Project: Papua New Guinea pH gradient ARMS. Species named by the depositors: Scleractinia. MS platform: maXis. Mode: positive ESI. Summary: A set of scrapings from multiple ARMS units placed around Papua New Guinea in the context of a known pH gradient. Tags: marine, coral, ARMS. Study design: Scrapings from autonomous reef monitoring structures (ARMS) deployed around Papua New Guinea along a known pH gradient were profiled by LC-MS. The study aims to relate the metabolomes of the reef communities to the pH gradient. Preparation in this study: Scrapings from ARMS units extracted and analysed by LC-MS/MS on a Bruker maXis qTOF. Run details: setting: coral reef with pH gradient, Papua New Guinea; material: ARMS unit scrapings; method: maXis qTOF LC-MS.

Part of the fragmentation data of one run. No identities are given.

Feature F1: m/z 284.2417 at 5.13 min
97.076 <0.16> 107.086 <0.17> 109.104 <0.13> 110.104 <0.17> 114.101 <0.29> 115.106 <0.13> 132.111 <1.00> 135.943 <0.14> 153.127 <0.23> 173.053 <0.15> 173.100 <0.15> 174.951 <0.14> 177.915 <0.13> 191.141 <0.13> 198.912 <0.15> 217.073 <0.13> 234.947 <0.16> 262.926 <0.16>

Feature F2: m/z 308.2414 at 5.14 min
95.049 <0.14> 97.074 <0.21> 100.086 <0.14> 105.072 <0.15> 109.068 <0.13> 114.103 <0.38> 130.097 <0.30> 132.112 <1.00> 133.099 <0.15> 135.118 <0.27> 159.114 <0.15> 161.098 <0.14> 177.095 <0.16> 191.063 <0.17> 196.050 <0.15> 199.129 <0.25> 219.088 <0.14> 270.194 <0.15>

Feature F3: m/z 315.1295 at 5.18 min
96.958 <0.16> 97.990 <0.17> 105.071 <0.22> 109.067 <0.15> 111.043 <0.33> 117.070 <0.14> 124.113 <0.32> 137.057 <1.00> 142.974 <0.15> 149.091 <0.15> 157.102 <0.17> 174.133 <0.17> 180.047 <0.15> 193.099 <0.14> 195.120 <0.15> 198.930 <0.14> 208.201 <0.16> 246.212 <0.16>

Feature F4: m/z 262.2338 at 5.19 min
91.052 <0.13> 101.953 <0.16> 108.079 <0.12> 110.093 <0.22> 133.101 <0.23> 134.107 <0.13> 134.903 <0.15> 140.140 <0.14> 147.116 <0.31> 150.129 <0.18> 170.188 <0.12> 177.127 <0.15> 177.172 <0.13> 178.158 <0.19> 202.186 <0.16> 218.190 <0.17> 220.203 <1.00> 221.207 <0.30>

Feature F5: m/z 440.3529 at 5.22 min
93.065 <0.06> 95.088 <0.05> 109.101 <0.06> 121.838 <0.06> 123.114 <0.06> 135.114 <0.09> 137.168 <0.07> 149.133 <0.13> 150.076 <1.00> 151.075 <0.07> 173.040 <0.06> 205.197 <0.07> 284.954 <0.06> 333.144 <0.05> 336.914 <0.07> 347.129 <0.06> 374.401 <0.07> 376.174 <0.07>

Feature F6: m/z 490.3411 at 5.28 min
93.065 <0.22> 105.069 <0.45> 114.103 <0.41> 116.088 <0.20> 131.084 <0.22> 132.111 <0.20> 137.094 <0.20> 149.092 <0.46> 184.069 <0.20> 199.128 <0.35> 219.124 <0.25> 231.154 <0.24> 271.117 <0.22> 271.245 <0.21> 306.220 <0.26> 322.053 <0.24> 472.316 <1.00> 473.319 <0.28>

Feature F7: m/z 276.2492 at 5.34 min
93.067 <0.19> 107.082 <0.16> 121.101 <0.34> 131.079 <0.16> 133.097 <0.43> 147.111 <0.20> 157.101 <0.20> 159.114 <0.20> 176.939 <0.17> 189.159 <0.17> 192.169 <0.52> 193.173 <0.19> 201.079 <0.20> 206.190 <0.20> 206.968 <0.17> 234.221 <1.00> 235.220 <0.48> 236.226 <0.26>

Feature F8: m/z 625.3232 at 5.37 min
164.080 <0.86> 236.896 <0.79> 249.140 <0.68> 264.923 <0.71> 298.197 <0.64> 354.017 <0.70> 356.832 <0.85> 359.106 <0.80> 381.061 <0.71> 409.208 <1.00> 421.927 <0.89> 454.717 <0.68> 537.185 <0.71> 543.328 <0.76> 565.264 <0.71> 566.271 <0.98> 567.235 <0.80> 623.358 <0.80>

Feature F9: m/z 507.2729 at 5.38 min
140.961 <0.46> 145.100 <0.55> 170.107 <1.00> 209.126 <0.53> 211.100 <0.56> 212.154 <0.70> 217.087 <0.46> 235.174 <0.55> 248.058 <0.54> 255.212 <0.76> 279.158 <0.63> 280.157 <0.65> 285.216 <0.64> 371.387 <0.55> 392.213 <0.49> 395.179 <0.48> 420.350 <0.58> 429.890 <0.52>

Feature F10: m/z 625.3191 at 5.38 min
216.917 <0.64> 234.159 <0.60> 245.033 <0.69> 288.933 <0.88> 289.138 <0.57> 309.194 <0.83> 358.096 <0.64> 368.971 <0.58> 440.983 <0.73> 506.253 <1.00> 509.227 <0.69> 524.361 <0.73> 545.348 <0.69> 546.362 <0.78> 547.265 <0.74> 552.983 <0.62> 567.268 <0.62> 622.106 <0.62>

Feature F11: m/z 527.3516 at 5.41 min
163.110 <0.50> 164.915 <0.43> 184.897 <0.48> 242.923 <0.56> 259.096 <0.64> 277.180 <0.59> 283.931 <0.45> 312.215 <0.47> 337.053 <0.49> 346.865 <0.44> 353.116 <0.45> 405.273 <0.44> 441.853 <0.44> 469.990 <0.68> 474.332 <0.49> 478.067 <0.50> 482.389 <0.57> 525.325 <1.00>

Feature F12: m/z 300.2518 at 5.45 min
117.069 <0.28> 130.079 <0.24> 148.109 <0.25> 149.091 <0.30> 166.074 <0.21> 176.138 <0.24> 177.145 <0.19> 185.135 <0.20> 186.127 <0.19> 188.138 <0.26> 190.135 <0.60> 191.136 <0.26> 204.147 <0.75> 205.100 <0.20> 216.150 <1.00> 258.220 <0.85> 258.257 <0.22> 259.220 <0.44>

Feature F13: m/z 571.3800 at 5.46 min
107.965 <0.47> 147.084 <0.55> 159.963 <0.56> 169.120 <0.58> 256.954 <0.53> 259.173 <0.49> 275.162 <1.00> 276.171 <0.73> 287.139 <0.56> 319.199 <0.59> 322.339 <0.53> 371.844 <0.55> 375.136 <0.51> 379.303 <0.54> 511.328 <0.81> 512.341 <0.72> 513.359 <0.57> 569.316 <0.55>

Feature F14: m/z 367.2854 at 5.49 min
122.071 <0.11> 131.081 <0.09> 145.102 <0.09> 157.014 <0.10> 166.156 <0.10> 185.143 <0.14> 186.016 <0.23> 197.199 <1.00> 198.200 <0.13> 215.054 <0.10> 233.064 <0.13> 239.177 <0.11> 276.276 <0.12> 281.259 <0.72> 282.258 <0.26> 294.032 <0.11> 339.663 <0.11> 359.242 <0.10>

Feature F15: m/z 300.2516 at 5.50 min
108.081 <0.19> 110.091 <0.31> 126.034 <0.21> 134.096 <0.20> 148.086 <0.39> 148.111 <0.73> 149.089 <0.57> 149.117 <0.54> 150.126 <0.29> 163.111 <0.33> 174.125 <0.24> 188.141 <0.48> 191.142 <0.40> 192.145 <0.35> 210.172 <0.23> 216.141 <0.31> 258.219 <1.00> 259.219 <0.44>

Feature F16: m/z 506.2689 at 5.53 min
135.118 <1.00> 173.131 <0.54> 214.115 <0.69> 238.952 <0.60> 240.074 <0.57> 243.170 <0.61> 255.170 <0.63> 303.898 <0.70> 304.894 <0.58> 316.098 <0.59> 356.144 <0.67> 371.237 <0.54> 376.706 <0.58> 423.211 <0.68> 446.210 <0.62> 502.856 <0.57> 504.245 <0.66> 504.353 <0.80>

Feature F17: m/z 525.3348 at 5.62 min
149.124 <0.83> 194.124 <0.75> 197.135 <0.91> 267.108 <0.80> 271.081 <0.92> 311.137 <0.85> 319.167 <0.77> 323.215 <0.97> 359.937 <0.98> 392.218 <0.88> 401.160 <0.83> 432.851 <0.78> 438.859 <0.82> 447.144 <0.88> 464.548 <1.00> 481.939 <0.75> 507.310 <0.78> 515.436 <0.77>

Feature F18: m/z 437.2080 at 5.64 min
52.997 <0.35> 128.055 <0.31> 159.081 <0.37> 185.978 <0.32> 190.127 <0.32> 228.094 <0.43> 237.047 <0.34> 260.055 <0.38> 268.259 <0.52> 269.273 <0.35> 277.002 <0.32> 287.150 <0.38> 303.121 <1.00> 304.122 <0.41> 321.190 <0.38> 327.182 <0.33> 337.098 <0.37> 377.268 <0.32>

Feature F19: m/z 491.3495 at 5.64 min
188.148 <0.50> 195.001 <0.48> 200.007 <0.50> 219.012 <0.49> 224.090 <0.48> 246.944 <0.53> 247.113 <0.56> 258.994 <0.55> 261.112 <0.50> 279.083 <0.60> 286.102 <0.67> 309.206 <0.64> 361.161 <0.54> 373.197 <0.63> 384.680 <0.58> 423.212 <0.50> 461.325 <1.00> 462.339 <0.68>

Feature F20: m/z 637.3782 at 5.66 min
135.112 <0.03> 145.066 <0.03> 158.963 <0.04> 193.160 <0.03> 251.130 <0.05> 261.051 <0.04> 269.132 <0.03> 362.102 <0.03> 365.105 <1.00> 366.108 <0.18> 367.105 <0.03> 437.192 <0.32> 437.322 <0.04> 438.198 <0.05> 439.222 <0.03> 483.118 <0.04> 547.229 <0.04> 549.260 <0.04>

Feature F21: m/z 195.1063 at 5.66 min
80.022 <0.04> 93.037 <0.15> 95.049 <0.49> 95.088 <0.12> 96.034 <0.05> 96.053 <0.14> 111.047 <0.10> 119.027 <0.15> 121.028 <1.00> 122.032 <0.14> 123.040 <0.11> 125.086 <0.08> 127.949 <0.08> 132.075 <0.11> 134.935 <0.15> 139.000 <0.09> 141.060 <0.15> 149.061 <0.08>

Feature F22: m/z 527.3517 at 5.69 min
107.969 <0.19> 137.098 <0.24> 143.048 <0.20> 177.090 <0.20> 220.925 <0.19> 255.047 <0.18> 335.174 <0.22> 337.196 <0.19> 357.170 <0.20> 364.900 <0.21> 384.866 <0.18> 417.198 <0.21> 437.188 <0.20> 449.276 <0.18> 465.252 <0.19> 469.330 <0.23> 510.308 <0.24> 525.312 <1.00>

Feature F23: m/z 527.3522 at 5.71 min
173.053 <0.19> 194.126 <0.17> 215.083 <0.19> 253.102 <0.19> 262.925 <0.20> 263.943 <0.17> 311.165 <0.22> 354.906 <0.17> 377.175 <0.20> 399.225 <0.20> 404.184 <0.21> 410.212 <0.17> 412.876 <0.17> 484.349 <0.22> 491.868 <0.20> 506.492 <0.25> 510.334 <0.17> 525.313 <1.00>

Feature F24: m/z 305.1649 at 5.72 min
101.951 <0.64> 117.070 <1.00> 123.065 <0.42> 140.984 <0.38> 149.060 <0.57> 163.016 <0.53> 164.894 <0.36> 169.099 <0.58> 179.090 <0.48> 180.092 <0.45> 182.921 <0.40> 192.933 <0.60> 205.151 <0.38> 252.934 <0.48> 275.146 <0.64> 289.109 <0.46> 303.139 <0.49> 303.260 <0.44>

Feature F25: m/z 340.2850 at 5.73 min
91.052 <0.59> 105.067 <0.50> 119.084 <0.55> 125.100 <0.51> 138.100 <0.62> 139.108 <0.57> 145.097 <0.51> 152.114 <1.00> 165.091 <0.50> 176.111 <0.65> 189.074 <0.62> 209.164 <0.58> 219.041 <0.57> 228.165 <0.55> 247.197 <0.52> 262.912 <0.61> 294.196 <0.62> 321.239 <0.56>

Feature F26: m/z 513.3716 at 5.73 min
135.000 <0.86> 136.986 <0.77> 181.082 <0.83> 193.121 <0.82> 214.019 <0.74> 226.955 <0.83> 236.976 <0.80> 252.109 <0.75> 257.069 <0.74> 258.916 <0.89> 262.212 <0.92> 284.917 <0.75> 321.115 <0.82> 357.133 <0.82> 360.068 <1.00> 409.490 <0.85> 496.327 <0.78> 511.354 <0.78>

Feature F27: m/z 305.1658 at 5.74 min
95.090 <0.73> 106.077 <0.73> 108.993 <0.84> 118.845 <0.58> 129.064 <0.58> 141.069 <1.00> 149.055 <0.63> 149.106 <0.63> 151.128 <0.78> 161.131 <0.59> 163.125 <0.65> 189.162 <0.57> 215.103 <0.84> 226.901 <0.72> 252.257 <0.72> 261.230 <0.55> 262.248 <0.64> 282.179 <0.77>

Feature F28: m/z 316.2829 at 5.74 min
91.054 <0.60> 107.049 <0.53> 107.087 <0.55> 119.090 <0.83> 125.060 <0.60> 133.101 <0.55> 142.071 <0.67> 145.097 <1.00> 148.080 <0.63> 163.107 <0.56> 167.076 <0.52> 169.100 <0.54> 179.145 <0.58> 183.123 <0.53> 189.123 <0.54> 217.157 <0.55> 271.921 <0.65> 299.246 <0.57>

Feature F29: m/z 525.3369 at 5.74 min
119.081 <0.55> 135.004 <0.72> 152.091 <0.62> 179.095 <0.59> 214.246 <0.55> 239.140 <0.49> 263.154 <0.44> 311.241 <0.57> 329.055 <0.52> 346.124 <0.56> 380.284 <0.52> 383.201 <0.50> 391.217 <0.43> 392.308 <0.52> 399.301 <0.45> 426.773 <0.47> 495.361 <0.52> 507.302 <1.00>

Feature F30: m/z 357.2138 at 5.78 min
93.069 <0.16> 98.084 <0.17> 107.084 <0.17> 122.088 <0.16> 133.061 <0.18> 155.083 <0.16> 156.158 <0.16> 158.996 <0.15> 180.929 <0.20> 181.050 <0.17> 191.066 <0.18> 219.095 <0.15> 225.940 <0.16> 239.202 <0.15> 241.931 <0.16> 282.206 <0.15> 321.229 <0.18> 355.309 <1.00>

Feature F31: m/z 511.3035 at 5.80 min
131.084 <0.72> 173.092 <0.72> 203.049 <0.74> 206.036 <0.69> 237.077 <0.77> 249.154 <0.65> 252.919 <0.69> 298.193 <1.00> 300.929 <0.75> 318.091 <0.89> 345.229 <0.65> 374.266 <0.67> 377.902 <0.70> 395.160 <0.67> 428.242 <0.75> 446.059 <0.69> 495.339 <0.67> 509.227 <0.78>

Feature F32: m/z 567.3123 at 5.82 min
133.109 <0.21> 137.057 <0.22> 181.080 <0.23> 226.947 <0.20> 258.159 <0.19> 267.158 <0.19> 280.148 <0.34> 324.957 <0.20> 379.200 <0.21> 395.244 <0.20> 446.683 <0.21> 447.250 <0.96> 447.308 <0.23> 448.152 <0.22> 448.250 <0.19> 507.281 <1.00> 507.690 <0.23> 508.280 <0.50>

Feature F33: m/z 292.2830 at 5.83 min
91.053 <0.34> 93.070 <0.53> 95.059 <0.54> 107.085 <1.00> 108.090 <0.31> 109.105 <0.30> 112.086 <0.31> 121.100 <0.37> 132.080 <0.36> 135.118 <0.35> 151.112 <0.33> 182.188 <0.52> 208.204 <0.33> 241.050 <0.31> 248.216 <0.40> 250.250 <0.70> 251.251 <0.32> 275.244 <0.32>

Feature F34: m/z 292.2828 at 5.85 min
93.069 <0.35> 99.063 <0.34> 108.088 <0.32> 109.073 <0.30> 111.119 <0.29> 112.088 <0.87> 121.098 <0.32> 135.114 <1.00> 151.113 <0.47> 162.917 <0.29> 180.147 <0.32> 183.105 <0.29> 183.191 <0.39> 198.076 <0.30> 250.248 <0.50> 251.125 <0.29> 251.254 <0.71> 275.239 <0.45>

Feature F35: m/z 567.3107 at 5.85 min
104.994 <0.33> 135.081 <0.25> 137.062 <0.29> 162.100 <0.32> 178.056 <0.31> 182.884 <0.27> 226.968 <0.29> 290.183 <0.30> 295.195 <0.27> 379.099 <0.40> 393.217 <0.27> 435.207 <0.29> 439.052 <0.25> 447.248 <0.27> 465.223 <0.26> 507.273 <1.00> 508.268 <0.64> 520.197 <0.38>

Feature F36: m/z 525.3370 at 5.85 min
137.062 <0.67> 151.070 <0.65> 163.075 <0.73> 192.936 <0.82> 203.106 <1.00> 217.962 <0.68> 260.161 <0.59> 275.151 <0.61> 278.880 <0.63> 280.098 <0.66> 302.181 <0.63> 341.181 <0.60> 355.162 <0.70> 360.194 <0.61> 394.042 <0.69> 435.303 <0.59> 481.333 <0.88> 523.384 <0.64>

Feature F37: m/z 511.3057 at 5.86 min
98.102 <0.45> 103.042 <0.42> 220.934 <0.42> 227.094 <0.48> 247.163 <0.57> 251.121 <0.46> 279.922 <0.58> 282.130 <0.43> 287.190 <0.45> 296.160 <1.00> 300.968 <0.52> 315.891 <0.47> 325.158 <0.52> 325.844 <0.47> 334.862 <0.54> 377.137 <0.48> 473.814 <0.48> 491.371 <0.47>

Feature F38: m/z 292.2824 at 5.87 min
93.077 <0.90> 106.071 <0.89> 107.084 <0.86> 120.059 <0.65> 124.988 <0.64> 130.997 <0.70> 134.056 <0.79> 136.011 <0.74> 143.034 <0.66> 158.956 <0.84> 208.198 <0.73> 211.033 <0.62> 215.036 <1.00> 230.909 <0.62> 236.064 <0.66> 251.086 <0.91> 264.085 <0.65> 279.086 <0.69>

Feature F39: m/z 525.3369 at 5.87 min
112.050 <1.00> 121.101 <0.78> 191.118 <0.76> 195.054 <0.73> 222.944 <0.81> 233.149 <0.77> 243.047 <0.74> 283.170 <0.80> 288.922 <0.70> 315.232 <0.95> 346.102 <0.81> 387.933 <0.80> 389.236 <0.70> 435.795 <0.78> 455.087 <0.85> 481.321 <0.89> 487.249 <0.88> 507.310 <0.70>

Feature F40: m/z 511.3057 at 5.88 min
149.092 <0.75> 202.152 <0.92> 203.047 <0.67> 226.063 <0.81> 249.238 <0.71> 268.150 <0.71> 295.242 <0.77> 306.941 <0.88> 307.224 <0.74> 312.289 <0.68> 336.827 <0.81> 343.214 <1.00> 361.286 <0.74> 375.256 <0.88> 393.247 <0.71> 405.224 <0.71> 425.302 <0.79> 509.174 <0.70>

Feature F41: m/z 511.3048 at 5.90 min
107.963 <0.69> 158.962 <0.84> 181.082 <0.73> 211.143 <0.85> 217.160 <0.69> 268.094 <0.73> 277.173 <0.78> 296.164 <1.00> 298.155 <0.69> 313.137 <0.87> 346.249 <0.99> 354.898 <0.70> 359.789 <0.75> 371.260 <0.79> 397.167 <0.78> 408.077 <0.88> 454.288 <0.84> 509.287 <0.82>

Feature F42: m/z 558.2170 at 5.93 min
132.982 <0.73> 158.958 <0.76> 184.029 <0.72> 220.924 <0.68> 239.088 <0.59> 292.274 <0.91> 303.184 <0.78> 344.884 <0.58> 349.051 <1.00> 351.192 <0.70> 373.158 <0.68> 388.192 <0.82> 396.867 <0.81> 459.321 <0.62> 481.856 <0.66> 537.273 <0.85> 539.250 <0.68> 541.225 <0.78>

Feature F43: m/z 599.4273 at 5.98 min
119.084 <0.24> 153.089 <0.41> 167.107 <0.33> 187.109 <0.29> 191.148 <0.31> 211.105 <0.25> 221.154 <1.00> 223.145 <0.65> 233.154 <0.40> 237.148 <0.51> 239.144 <0.32> 299.200 <0.34> 352.233 <0.34> 376.237 <0.28> 402.202 <0.25> 507.344 <0.82> 508.357 <0.29> 513.345 <0.27>

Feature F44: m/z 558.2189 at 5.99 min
133.103 <0.57> 158.960 <0.63> 193.082 <0.58> 200.945 <0.57> 220.936 <0.87> 229.107 <0.64> 234.180 <0.72> 262.922 <0.71> 270.115 <0.67> 288.922 <1.00> 289.927 <0.78> 312.200 <0.73> 350.067 <0.59> 378.869 <0.63> 393.243 <0.55> 419.078 <0.65> 431.658 <0.79> 548.075 <0.64>

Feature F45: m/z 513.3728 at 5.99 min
99.080 <0.53> 208.120 <0.55> 220.868 <0.63> 224.047 <0.48> 250.096 <0.53> 255.122 <0.53> 261.220 <1.00> 265.027 <0.68> 268.164 <0.94> 269.193 <0.53> 289.125 <0.60> 345.240 <0.64> 394.076 <0.64> 396.842 <0.51> 443.280 <0.53> 463.244 <0.68> 493.174 <0.62> 511.289 <0.50>

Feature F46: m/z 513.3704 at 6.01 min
176.148 <0.65> 186.146 <0.72> 196.111 <0.77> 199.073 <0.59> 218.126 <0.55> 257.043 <0.59> 262.883 <0.57> 283.042 <0.63> 298.234 <0.56> 373.169 <0.58> 377.773 <0.59> 397.179 <0.59> 401.160 <0.60> 440.845 <0.60> 455.243 <0.62> 460.861 <0.69> 511.278 <0.60> 511.326 <1.00>

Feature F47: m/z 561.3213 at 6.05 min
155.036 <0.73> 160.987 <0.70> 203.113 <0.86> 247.016 <0.71> 273.114 <0.84> 301.171 <0.67> 304.913 <0.78> 325.244 <0.71> 336.247 <0.74> 362.191 <0.79> 381.190 <0.64> 393.919 <0.70> 399.234 <1.00> 406.312 <0.68> 430.998 <0.75> 526.740 <0.73> 558.389 <0.64> 559.215 <0.73>

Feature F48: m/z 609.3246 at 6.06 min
134.102 <0.17> 173.077 <0.17> 181.085 <0.16> 184.045 <0.16> 203.108 <0.25> 235.126 <0.17> 239.175 <0.16> 252.185 <0.19> 321.019 <0.16> 398.061 <0.18> 455.206 <0.16> 471.208 <0.16> 489.256 <0.33> 528.792 <0.19> 544.077 <0.17> 549.282 <1.00> 550.279 <0.54> 551.278 <0.26>

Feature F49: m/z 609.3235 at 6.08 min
102.050 <0.09> 137.054 <0.10> 215.141 <0.08> 220.927 <0.09> 220.984 <0.09> 227.180 <0.08> 265.193 <0.10> 266.188 <0.10> 298.032 <0.10> 437.884 <0.08> 490.261 <0.20> 507.308 <0.10> 527.335 <0.15> 533.263 <0.09> 536.144 <0.10> 549.281 <1.00> 550.296 <0.18> 551.291 <0.13>

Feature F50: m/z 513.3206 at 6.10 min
121.059 <0.50> 135.044 <0.79> 143.100 <0.53> 149.131 <0.59> 213.042 <0.60> 254.196 <0.63> 266.149 <0.63> 268.166 <0.48> 277.137 <0.55> 285.012 <0.54> 285.180 <0.66> 305.131 <0.66> 343.094 <0.75> 345.234 <1.00> 372.213 <0.56> 511.247 <0.51> 511.336 <0.93> 511.562 <0.51>

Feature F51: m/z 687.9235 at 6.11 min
107.963 <0.11> 233.125 <0.12> 245.077 <0.10> 395.184 <0.10> 431.353 <0.10> 447.245 <0.12> 478.315 <0.10> 480.328 <0.11> 505.863 <0.11> 512.864 <0.11> 530.239 <0.14> 550.852 <0.11> 575.360 <1.00> 576.364 <0.38> 577.361 <0.14> 589.225 <0.10> 599.258 <0.10> 637.847 <0.11>

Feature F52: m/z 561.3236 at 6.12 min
107.965 <0.84> 155.060 <0.72> 195.106 <0.63> 215.089 <0.78> 230.114 <0.63> 275.163 <0.74> 284.907 <0.65> 293.068 <0.74> 308.915 <0.65> 319.231 <0.80> 343.282 <0.70> 373.916 <0.68> 381.913 <1.00> 388.071 <0.91> 395.231 <0.75> 502.273 <0.80> 559.183 <0.83> 559.362 <0.65>

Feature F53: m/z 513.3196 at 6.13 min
123.941 <0.40> 131.084 <0.40> 147.111 <0.41> 155.081 <0.41> 185.133 <0.46> 189.082 <0.39> 189.159 <0.39> 206.125 <0.41> 235.200 <0.41> 275.049 <0.44> 304.145 <0.39> 317.921 <0.38> 376.874 <0.38> 381.190 <0.39> 395.173 <0.41> 431.329 <0.40> 511.284 <0.43> 511.346 <1.00>

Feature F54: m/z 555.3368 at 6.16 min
177.026 <0.04> 233.090 <0.27> 234.093 <0.05> 251.103 <0.03> 252.103 <0.02> 289.153 <1.00> 290.156 <0.15> 307.164 <0.14>

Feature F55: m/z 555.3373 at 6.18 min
177.026 <0.04> 233.089 <0.24> 234.094 <0.06> 251.102 <0.03> 289.152 <1.00> 290.154 <0.09> 291.156 <0.05> 307.162 <0.12>

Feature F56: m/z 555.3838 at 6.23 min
107.970 <0.30> 236.202 <0.35> 259.166 <0.73> 261.146 <0.37> 289.072 <0.37> 289.157 <0.71> 290.155 <0.44> 291.190 <0.33> 294.149 <0.32> 303.198 <0.30> 303.229 <0.34> 477.011 <0.32> 489.123 <0.38> 495.308 <0.31> 495.341 <0.85> 496.351 <0.32> 497.373 <0.42> 553.291 <1.00>

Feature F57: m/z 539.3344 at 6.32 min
121.105 <0.84> 135.051 <0.71> 163.105 <1.00> 175.104 <0.68> 200.951 <0.73> 203.052 <0.80> 248.128 <0.72> 259.238 <0.78> 264.960 <0.73> 282.873 <0.73> 305.250 <0.76> 355.226 <0.75> 359.251 <0.70> 360.905 <0.70> 379.284 <0.70> 395.482 <0.84> 509.342 <0.77> 534.888 <0.73>

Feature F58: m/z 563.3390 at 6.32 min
104.107 <0.46> 155.081 <0.35> 166.049 <0.40> 177.090 <0.34> 287.123 <0.41> 288.914 <1.00> 295.195 <0.46> 352.101 <0.49> 355.091 <0.38> 391.030 <0.42> 398.877 <0.38> 401.253 <0.44> 437.277 <0.38> 482.351 <0.38> 494.119 <0.38> 518.909 <0.38> 533.752 <0.37> 547.449 <0.50>

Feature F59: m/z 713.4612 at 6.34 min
303.195 <0.09> 347.218 <0.12> 361.715 <0.08> 364.890 <0.08> 375.157 <0.10> 394.256 <0.08> 440.902 <0.09> 509.882 <0.08> 531.837 <0.09> 574.800 <0.08> 576.882 <0.10> 627.360 <0.10> 704.438 <1.00> 704.525 <0.09> 705.434 <0.47> 706.435 <0.21> 707.465 <0.11> 711.393 <0.09>

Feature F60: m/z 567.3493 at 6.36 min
158.967 <0.21> 226.952 <0.20> 230.055 <0.23> 247.144 <0.23> 255.120 <0.21> 265.955 <0.27> 267.115 <0.28> 300.208 <0.19> 326.146 <0.21> 341.207 <0.23> 355.187 <0.21> 496.218 <0.19> 501.115 <0.20> 507.304 <1.00> 508.315 <0.47> 509.317 <0.19> 554.090 <0.20> 564.327 <0.22>
